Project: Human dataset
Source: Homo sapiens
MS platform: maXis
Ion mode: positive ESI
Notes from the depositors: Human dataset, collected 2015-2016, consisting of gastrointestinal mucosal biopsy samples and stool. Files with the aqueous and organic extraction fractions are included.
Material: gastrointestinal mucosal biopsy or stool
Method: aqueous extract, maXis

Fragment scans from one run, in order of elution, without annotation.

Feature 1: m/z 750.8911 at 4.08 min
<mz>129.101</mz><i>100</i>
<mz>136.074</mz><i>30</i>
<mz>169.131</mz><i>30</i>
<mz>185.090</mz><i>22</i>
<mz>197.128</mz><i>20</i>
<mz>199.108</mz><i>19</i>
<mz>201.070</mz><i>24</i>
<mz>227.101</mz><i>19</i>
<mz>230.147</mz><i>19</i>
<mz>268.125</mz><i>27</i>
<mz>324.160</mz><i>21</i>
<mz>378.195</mz><i>74</i>
<mz>393.212</mz><i>23</i>
<mz>428.727</mz><i>22</i>
<mz>492.283</mz><i>56</i>
<mz>493.284</mz><i>21</i>
<mz>547.285</mz><i>23</i>
<mz>601.317</mz><i>30</i>

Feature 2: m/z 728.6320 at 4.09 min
<mz>102.054</mz><i>38</i>
<mz>110.072</mz><i>26</i>
<mz>129.101</mz><i>43</i>
<mz>130.063</mz><i>22</i>
<mz>132.100</mz><i>85</i>
<mz>136.075</mz><i>29</i>
<mz>155.083</mz><i>37</i>
<mz>173.091</mz><i>37</i>
<mz>185.090</mz><i>35</i>
<mz>185.162</mz><i>100</i>
<mz>201.085</mz><i>23</i>
<mz>201.121</mz><i>24</i>
<mz>203.139</mz><i>78</i>
<mz>213.159</mz><i>98</i>
<mz>284.121</mz><i>24</i>
<mz>300.189</mz><i>28</i>
<mz>371.159</mz><i>28</i>
<mz>423.176</mz><i>22</i>

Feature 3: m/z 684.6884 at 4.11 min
<mz>110.071</mz><i>62</i>
<mz>155.081</mz><i>49</i>
<mz>161.091</mz><i>48</i>
<mz>169.132</mz><i>58</i>
<mz>175.092</mz><i>47</i>
<mz>183.075</mz><i>46</i>
<mz>195.115</mz><i>47</i>
<mz>203.082</mz><i>100</i>
<mz>212.136</mz><i>54</i>
<mz>271.139</mz><i>75</i>
<mz>289.149</mz><i>51</i>
<mz>294.181</mz><i>72</i>
<mz>302.153</mz><i>76</i>
<mz>322.179</mz><i>37</i>
<mz>325.187</mz><i>42</i>
<mz>415.230</mz><i>40</i>
<mz>422.240</mz><i>56</i>
<mz>623.332</mz><i>40</i>

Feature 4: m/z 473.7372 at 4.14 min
<mz>101.069</mz><i>23</i>
<mz>110.070</mz><i>95</i>
<mz>119.049</mz><i>16</i>
<mz>120.079</mz><i>34</i>
<mz>129.102</mz><i>45</i>
<mz>136.075</mz><i>100</i>
<mz>153.062</mz><i>14</i>
<mz>164.117</mz><i>18</i>
<mz>166.060</mz><i>25</i>
<mz>187.105</mz><i>16</i>
<mz>193.100</mz><i>13</i>
<mz>204.134</mz><i>18</i>
<mz>207.121</mz><i>22</i>
<mz>235.117</mz><i>36</i>
<mz>237.122</mz><i>52</i>
<mz>283.142</mz><i>23</i>
<mz>285.136</mz><i>17</i>
<mz>382.150</mz><i>18</i>

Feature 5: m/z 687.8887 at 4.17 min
<mz>129.102</mz><i>48</i>
<mz>158.092</mz><i>59</i>
<mz>185.127</mz><i>44</i>
<mz>186.084</mz><i>100</i>
<mz>203.138</mz><i>72</i>
<mz>207.111</mz><i>97</i>
<mz>228.131</mz><i>47</i>
<mz>235.104</mz><i>54</i>
<mz>240.132</mz><i>51</i>
<mz>257.124</mz><i>94</i>
<mz>363.164</mz><i>84</i>
<mz>540.004</mz><i>64</i>
<mz>551.301</mz><i>57</i>
<mz>586.824</mz><i>52</i>
<mz>587.327</mz><i>62</i>
<mz>587.826</mz><i>48</i>
<mz>590.327</mz><i>71</i>
<mz>602.026</mz><i>80</i>

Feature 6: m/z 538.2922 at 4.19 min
<mz>102.055</mz><i>58</i>
<mz>129.101</mz><i>90</i>
<mz>157.132</mz><i>39</i>
<mz>185.127</mz><i>35</i>
<mz>186.123</mz><i>81</i>
<mz>187.071</mz><i>53</i>
<mz>214.121</mz><i>40</i>
<mz>232.139</mz><i>37</i>
<mz>244.091</mz><i>91</i>
<mz>245.075</mz><i>49</i>
<mz>258.108</mz><i>49</i>
<mz>267.181</mz><i>44</i>
<mz>345.223</mz><i>100</i>
<mz>399.234</mz><i>36</i>
<mz>416.260</mz><i>43</i>
<mz>458.307</mz><i>65</i>
<mz>498.304</mz><i>40</i>
<mz>529.343</mz><i>83</i>

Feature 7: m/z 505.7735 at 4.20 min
<mz>110.070</mz><i>100</i>
<mz>120.080</mz><i>88</i>
<mz>129.101</mz><i>19</i>
<mz>131.081</mz><i>68</i>
<mz>157.133</mz><i>22</i>
<mz>159.075</mz><i>34</i>
<mz>166.085</mz><i>33</i>
<mz>175.085</mz><i>17</i>
<mz>181.107</mz><i>23</i>
<mz>200.068</mz><i>22</i>
<mz>201.122</mz><i>15</i>
<mz>209.102</mz><i>22</i>
<mz>221.091</mz><i>16</i>
<mz>223.153</mz><i>14</i>
<mz>234.123</mz><i>19</i>
<mz>246.074</mz><i>18</i>
<mz>251.148</mz><i>15</i>
<mz>266.159</mz><i>14</i>

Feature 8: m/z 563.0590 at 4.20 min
<mz>110.072</mz><i>100</i>
<mz>120.080</mz><i>97</i>
<mz>129.102</mz><i>94</i>
<mz>136.083</mz><i>22</i>
<mz>159.091</mz><i>22</i>
<mz>166.058</mz><i>37</i>
<mz>181.107</mz><i>45</i>
<mz>186.125</mz><i>40</i>
<mz>187.106</mz><i>22</i>
<mz>192.075</mz><i>26</i>
<mz>204.134</mz><i>45</i>
<mz>209.103</mz><i>69</i>
<mz>251.147</mz><i>20</i>
<mz>260.085</mz><i>22</i>
<mz>266.123</mz><i>29</i>
<mz>343.157</mz><i>27</i>
<mz>353.740</mz><i>25</i>
<mz>551.261</mz><i>22</i>

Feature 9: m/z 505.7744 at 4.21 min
<mz>110.071</mz><i>98</i>
<mz>120.080</mz><i>100</i>
<mz>129.100</mz><i>22</i>
<mz>131.081</mz><i>91</i>
<mz>149.059</mz><i>13</i>
<mz>159.077</mz><i>24</i>
<mz>164.081</mz><i>14</i>
<mz>166.086</mz><i>40</i>
<mz>181.109</mz><i>22</i>
<mz>200.069</mz><i>34</i>
<mz>201.124</mz><i>18</i>
<mz>209.100</mz><i>39</i>
<mz>221.092</mz><i>14</i>
<mz>223.155</mz><i>14</i>
<mz>246.075</mz><i>16</i>
<mz>266.161</mz><i>41</i>
<mz>453.204</mz><i>17</i>
<mz>484.285</mz><i>17</i>

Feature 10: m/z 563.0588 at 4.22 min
<mz>110.071</mz><i>100</i>
<mz>120.079</mz><i>69</i>
<mz>129.101</mz><i>60</i>
<mz>136.086</mz><i>26</i>
<mz>155.117</mz><i>18</i>
<mz>166.061</mz><i>22</i>
<mz>171.113</mz><i>20</i>
<mz>181.107</mz><i>72</i>
<mz>187.106</mz><i>15</i>
<mz>192.077</mz><i>36</i>
<mz>195.087</mz><i>20</i>
<mz>204.134</mz><i>21</i>
<mz>209.103</mz><i>46</i>
<mz>229.121</mz><i>14</i>
<mz>266.123</mz><i>30</i>
<mz>327.216</mz><i>15</i>
<mz>396.246</mz><i>25</i>
<mz>497.263</mz><i>15</i>

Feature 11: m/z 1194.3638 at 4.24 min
<mz>136.075</mz><i>43</i>
<mz>156.077</mz><i>69</i>
<mz>259.083</mz><i>35</i>
<mz>313.151</mz><i>31</i>
<mz>323.178</mz><i>37</i>
<mz>356.140</mz><i>100</i>
<mz>420.226</mz><i>31</i>
<mz>456.722</mz><i>37</i>
<mz>549.267</mz><i>72</i>
<mz>557.299</mz><i>40</i>
<mz>606.330</mz><i>32</i>
<mz>862.440</mz><i>37</i>
<mz>910.464</mz><i>61</i>
<mz>910.962</mz><i>65</i>
<mz>911.467</mz><i>46</i>
<mz>912.431</mz><i>86</i>
<mz>913.430</mz><i>58</i>
<mz>1194.357</mz><i>40</i>

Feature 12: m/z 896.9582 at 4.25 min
<mz>136.078</mz><i>18</i>
<mz>167.120</mz><i>15</i>
<mz>195.114</mz><i>14</i>
<mz>226.118</mz><i>19</i>
<mz>239.168</mz><i>12</i>
<mz>292.128</mz><i>14</i>
<mz>357.217</mz><i>13</i>
<mz>362.137</mz><i>14</i>
<mz>380.145</mz><i>18</i>
<mz>420.231</mz><i>17</i>
<mz>454.268</mz><i>35</i>
<mz>455.270</mz><i>29</i>
<mz>551.322</mz><i>100</i>
<mz>552.323</mz><i>44</i>
<mz>553.337</mz><i>14</i>
<mz>606.334</mz><i>13</i>
<mz>734.387</mz><i>17</i>
<mz>844.467</mz><i>13</i>

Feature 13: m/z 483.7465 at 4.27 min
<mz>102.057</mz><i>48</i>
<mz>104.059</mz><i>18</i>
<mz>110.074</mz><i>18</i>
<mz>120.080</mz><i>21</i>
<mz>129.102</mz><i>23</i>
<mz>147.082</mz><i>18</i>
<mz>155.084</mz><i>18</i>
<mz>156.083</mz><i>17</i>
<mz>157.135</mz><i>70</i>
<mz>173.095</mz><i>100</i>
<mz>185.128</mz><i>37</i>
<mz>201.089</mz><i>89</i>
<mz>202.094</mz><i>16</i>
<mz>226.122</mz><i>16</i>
<mz>243.133</mz><i>38</i>
<mz>251.121</mz><i>42</i>
<mz>269.126</mz><i>35</i>
<mz>436.207</mz><i>17</i>

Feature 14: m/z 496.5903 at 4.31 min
<mz>110.071</mz><i>41</i>
<mz>115.052</mz><i>27</i>
<mz>125.071</mz><i>31</i>
<mz>129.102</mz><i>23</i>
<mz>132.080</mz><i>23</i>
<mz>136.078</mz><i>100</i>
<mz>147.044</mz><i>23</i>
<mz>159.092</mz><i>61</i>
<mz>166.090</mz><i>42</i>
<mz>170.064</mz><i>27</i>
<mz>230.114</mz><i>22</i>
<mz>233.130</mz><i>35</i>
<mz>256.143</mz><i>38</i>
<mz>284.138</mz><i>25</i>
<mz>286.149</mz><i>26</i>
<mz>322.186</mz><i>24</i>
<mz>404.229</mz><i>33</i>
<mz>417.716</mz><i>56</i>

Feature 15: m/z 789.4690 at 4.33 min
<mz>185.128</mz><i>47</i>
<mz>187.108</mz><i>32</i>
<mz>254.150</mz><i>96</i>
<mz>270.144</mz><i>43</i>
<mz>272.160</mz><i>75</i>
<mz>284.160</mz><i>30</i>
<mz>343.234</mz><i>56</i>
<mz>353.218</mz><i>70</i>
<mz>371.227</mz><i>43</i>
<mz>424.216</mz><i>44</i>
<mz>456.244</mz><i>35</i>
<mz>523.280</mz><i>50</i>
<mz>541.291</mz><i>43</i>
<mz>559.305</mz><i>30</i>
<mz>622.356</mz><i>70</i>
<mz>640.363</mz><i>45</i>
<mz>658.373</mz><i>38</i>
<mz>789.461</mz><i>100</i>

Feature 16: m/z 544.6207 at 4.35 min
<mz>110.071</mz><i>68</i>
<mz>120.080</mz><i>56</i>
<mz>169.096</mz><i>15</i>
<mz>181.108</mz><i>20</i>
<mz>203.115</mz><i>11</i>
<mz>209.102</mz><i>46</i>
<mz>262.131</mz><i>22</i>
<mz>280.139</mz><i>100</i>
<mz>281.141</mz><i>22</i>
<mz>290.158</mz><i>13</i>
<mz>308.167</mz><i>20</i>
<mz>336.166</mz><i>12</i>
<mz>347.697</mz><i>15</i>
<mz>365.228</mz><i>12</i>
<mz>377.227</mz><i>21</i>
<mz>393.221</mz><i>28</i>
<mz>405.224</mz><i>16</i>
<mz>427.228</mz><i>13</i>

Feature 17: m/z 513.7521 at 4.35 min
<mz>110.070</mz><i>100</i>
<mz>120.079</mz><i>17</i>
<mz>126.053</mz><i>14</i>
<mz>129.101</mz><i>36</i>
<mz>171.074</mz><i>15</i>
<mz>175.118</mz><i>18</i>
<mz>189.085</mz><i>42</i>
<mz>217.083</mz><i>32</i>
<mz>223.151</mz><i>20</i>
<mz>234.125</mz><i>24</i>
<mz>241.074</mz><i>14</i>
<mz>251.149</mz><i>27</i>
<mz>271.173</mz><i>26</i>
<mz>288.204</mz><i>20</i>
<mz>334.152</mz><i>17</i>
<mz>354.179</mz><i>15</i>
<mz>367.672</mz><i>20</i>
<mz>435.264</mz><i>20</i>

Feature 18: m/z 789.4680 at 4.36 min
<mz>129.102</mz><i>73</i>
<mz>183.144</mz><i>75</i>
<mz>185.133</mz><i>69</i>
<mz>187.104</mz><i>68</i>
<mz>258.141</mz><i>68</i>
<mz>270.142</mz><i>89</i>
<mz>272.164</mz><i>78</i>
<mz>353.218</mz><i>70</i>
<mz>355.190</mz><i>64</i>
<mz>371.230</mz><i>100</i>
<mz>402.188</mz><i>70</i>
<mz>541.296</mz><i>75</i>
<mz>542.320</mz><i>59</i>
<mz>559.303</mz><i>59</i>
<mz>630.002</mz><i>72</i>
<mz>640.361</mz><i>97</i>
<mz>658.379</mz><i>99</i>
<mz>729.943</mz><i>77</i>

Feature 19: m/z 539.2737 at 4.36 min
<mz>110.070</mz><i>29</i>
<mz>120.079</mz><i>100</i>
<mz>121.085</mz><i>19</i>
<mz>129.101</mz><i>41</i>
<mz>136.076</mz><i>45</i>
<mz>141.099</mz><i>17</i>
<mz>143.114</mz><i>18</i>
<mz>162.091</mz><i>20</i>
<mz>169.133</mz><i>17</i>
<mz>227.102</mz><i>23</i>
<mz>236.120</mz><i>24</i>
<mz>237.125</mz><i>23</i>
<mz>251.153</mz><i>18</i>
<mz>260.083</mz><i>18</i>
<mz>261.155</mz><i>17</i>
<mz>295.115</mz><i>19</i>
<mz>311.208</mz><i>17</i>
<mz>464.206</mz><i>18</i>

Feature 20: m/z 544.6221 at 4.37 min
<mz>110.071</mz><i>83</i>
<mz>120.080</mz><i>55</i>
<mz>141.102</mz><i>13</i>
<mz>169.096</mz><i>25</i>
<mz>181.107</mz><i>16</i>
<mz>209.102</mz><i>29</i>
<mz>223.153</mz><i>10</i>
<mz>251.149</mz><i>12</i>
<mz>262.129</mz><i>17</i>
<mz>280.140</mz><i>100</i>
<mz>281.142</mz><i>13</i>
<mz>298.137</mz><i>14</i>
<mz>308.171</mz><i>16</i>
<mz>377.228</mz><i>12</i>
<mz>393.224</mz><i>29</i>
<mz>405.220</mz><i>13</i>
<mz>427.227</mz><i>15</i>
<mz>476.260</mz><i>11</i>

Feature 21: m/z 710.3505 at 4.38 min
<mz>110.070</mz><i>24</i>
<mz>129.101</mz><i>59</i>
<mz>131.117</mz><i>71</i>
<mz>148.060</mz><i>75</i>
<mz>201.122</mz><i>25</i>
<mz>204.078</mz><i>27</i>
<mz>208.095</mz><i>32</i>
<mz>214.154</mz><i>19</i>
<mz>225.122</mz><i>42</i>
<mz>231.095</mz><i>40</i>
<mz>240.098</mz><i>34</i>
<mz>242.149</mz><i>100</i>
<mz>242.186</mz><i>22</i>
<mz>243.150</mz><i>23</i>
<mz>244.091</mz><i>39</i>
<mz>249.107</mz><i>84</i>
<mz>343.158</mz><i>28</i>
<mz>370.207</mz><i>27</i>

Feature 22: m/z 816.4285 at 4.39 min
<mz>110.070</mz><i>31</i>
<mz>138.063</mz><i>12</i>
<mz>169.096</mz><i>7</i>
<mz>209.101</mz><i>11</i>
<mz>223.155</mz><i>13</i>
<mz>251.148</mz><i>9</i>
<mz>262.126</mz><i>20</i>
<mz>270.137</mz><i>6</i>
<mz>280.140</mz><i>100</i>
<mz>281.141</mz><i>14</i>
<mz>298.137</mz><i>8</i>
<mz>365.229</mz><i>12</i>
<mz>393.223</mz><i>44</i>
<mz>394.223</mz><i>13</i>
<mz>427.227</mz><i>14</i>
<mz>671.848</mz><i>8</i>
<mz>694.390</mz><i>7</i>
<mz>816.428</mz><i>14</i>

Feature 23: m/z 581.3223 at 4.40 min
<mz>136.076</mz><i>26</i>
<mz>137.079</mz><i>9</i>
<mz>159.091</mz><i>12</i>
<mz>175.118</mz><i>15</i>
<mz>185.164</mz><i>86</i>
<mz>186.167</mz><i>11</i>
<mz>199.143</mz><i>9</i>
<mz>213.159</mz><i>100</i>
<mz>214.165</mz><i>17</i>
<mz>233.130</mz><i>11</i>
<mz>235.143</mz><i>14</i>
<mz>268.132</mz><i>10</i>
<mz>284.139</mz><i>14</i>
<mz>312.227</mz><i>28</i>
<mz>344.182</mz><i>9</i>
<mz>344.681</mz><i>10</i>
<mz>387.199</mz><i>10</i>
<mz>404.227</mz><i>9</i>

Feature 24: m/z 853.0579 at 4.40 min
<mz>104.052</mz><i>51</i>
<mz>157.097</mz><i>20</i>
<mz>235.056</mz><i>27</i>
<mz>238.116</mz><i>19</i>
<mz>256.128</mz><i>20</i>
<mz>258.090</mz><i>20</i>
<mz>292.077</mz><i>49</i>
<mz>305.097</mz><i>54</i>
<mz>339.165</mz><i>21</i>
<mz>402.245</mz><i>20</i>
<mz>408.107</mz><i>67</i>
<mz>431.140</mz><i>40</i>
<mz>465.126</mz><i>100</i>
<mz>466.131</mz><i>29</i>
<mz>485.236</mz><i>34</i>
<mz>536.163</mz><i>33</i>
<mz>768.891</mz><i>31</i>
<mz>769.386</mz><i>20</i>

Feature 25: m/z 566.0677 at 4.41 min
<mz>110.070</mz><i>73</i>
<mz>120.080</mz><i>95</i>
<mz>129.102</mz><i>72</i>
<mz>131.082</mz><i>100</i>
<mz>155.081</mz><i>18</i>
<mz>159.076</mz><i>18</i>
<mz>166.059</mz><i>18</i>
<mz>185.128</mz><i>17</i>
<mz>209.102</mz><i>27</i>
<mz>226.120</mz><i>21</i>
<mz>234.121</mz><i>23</i>
<mz>251.146</mz><i>18</i>
<mz>260.195</mz><i>19</i>
<mz>266.159</mz><i>19</i>
<mz>453.211</mz><i>19</i>
<mz>458.238</mz><i>20</i>
<mz>479.270</mz><i>20</i>
<mz>530.301</mz><i>20</i>

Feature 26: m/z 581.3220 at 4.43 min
<mz>130.065</mz><i>11</i>
<mz>136.075</mz><i>45</i>
<mz>159.090</mz><i>22</i>
<mz>175.119</mz><i>15</i>
<mz>185.164</mz><i>100</i>
<mz>186.170</mz><i>29</i>
<mz>187.147</mz><i>13</i>
<mz>213.158</mz><i>96</i>
<mz>214.158</mz><i>22</i>
<mz>235.142</mz><i>25</i>
<mz>256.141</mz><i>22</i>
<mz>261.120</mz><i>19</i>
<mz>268.135</mz><i>17</i>
<mz>284.137</mz><i>20</i>
<mz>312.227</mz><i>23</i>
<mz>344.179</mz><i>11</i>
<mz>385.190</mz><i>14</i>
<mz>387.195</mz><i>14</i>

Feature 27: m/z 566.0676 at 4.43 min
<mz>110.070</mz><i>49</i>
<mz>111.071</mz><i>15</i>
<mz>120.081</mz><i>67</i>
<mz>129.102</mz><i>99</i>
<mz>130.104</mz><i>25</i>
<mz>131.081</mz><i>100</i>
<mz>157.133</mz><i>24</i>
<mz>159.075</mz><i>40</i>
<mz>181.107</mz><i>14</i>
<mz>207.116</mz><i>15</i>
<mz>209.101</mz><i>23</i>
<mz>226.156</mz><i>29</i>
<mz>251.146</mz><i>21</i>
<mz>260.194</mz><i>18</i>
<mz>298.135</mz><i>24</i>
<mz>316.151</mz><i>17</i>
<mz>425.211</mz><i>19</i>
<mz>479.270</mz><i>16</i>

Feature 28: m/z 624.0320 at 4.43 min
<mz>289.942</mz><i>1</i>
<mz>331.951</mz><i>2</i>
<mz>351.958</mz><i>1</i>
<mz>393.969</mz><i>3</i>
<mz>413.976</mz><i>2</i>
<mz>415.970</mz><i>2</i>
<mz>455.985</mz><i>2</i>
<mz>475.992</mz><i>3</i>
<mz>477.988</mz><i>4</i>
<mz>540.005</mz><i>11</i>
<mz>541.007</mz><i>1</i>
<mz>558.014</mz><i>4</i>
<mz>622.029</mz><i>100</i>
<mz>624.030</mz><i>2</i>

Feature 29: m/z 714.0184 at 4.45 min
<mz>120.080</mz><i>100</i>
<mz>129.100</mz><i>16</i>
<mz>207.111</mz><i>35</i>
<mz>213.086</mz><i>26</i>
<mz>226.153</mz><i>61</i>
<mz>249.122</mz><i>86</i>
<mz>250.123</mz><i>13</i>
<mz>277.117</mz><i>71</i>
<mz>284.124</mz><i>33</i>
<mz>320.122</mz><i>16</i>
<mz>346.141</mz><i>21</i>
<mz>364.149</mz><i>14</i>
<mz>383.191</mz><i>17</i>
<mz>407.156</mz><i>18</i>
<mz>471.326</mz><i>33</i>
<mz>472.329</mz><i>12</i>
<mz>578.314</mz><i>16</i>
<mz>642.389</mz><i>13</i>

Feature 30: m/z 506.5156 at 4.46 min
<mz>110.070</mz><i>78</i>
<mz>120.080</mz><i>83</i>
<mz>129.101</mz><i>43</i>
<mz>141.100</mz><i>22</i>
<mz>169.096</mz><i>29</i>
<mz>176.105</mz><i>15</i>
<mz>181.106</mz><i>20</i>
<mz>209.101</mz><i>27</i>
<mz>221.125</mz><i>13</i>
<mz>223.152</mz><i>17</i>
<mz>226.118</mz><i>13</i>
<mz>244.130</mz><i>16</i>
<mz>262.129</mz><i>16</i>
<mz>280.139</mz><i>100</i>
<mz>281.142</mz><i>18</i>
<mz>294.179</mz><i>13</i>
<mz>393.222</mz><i>32</i>
<mz>394.225</mz><i>16</i>
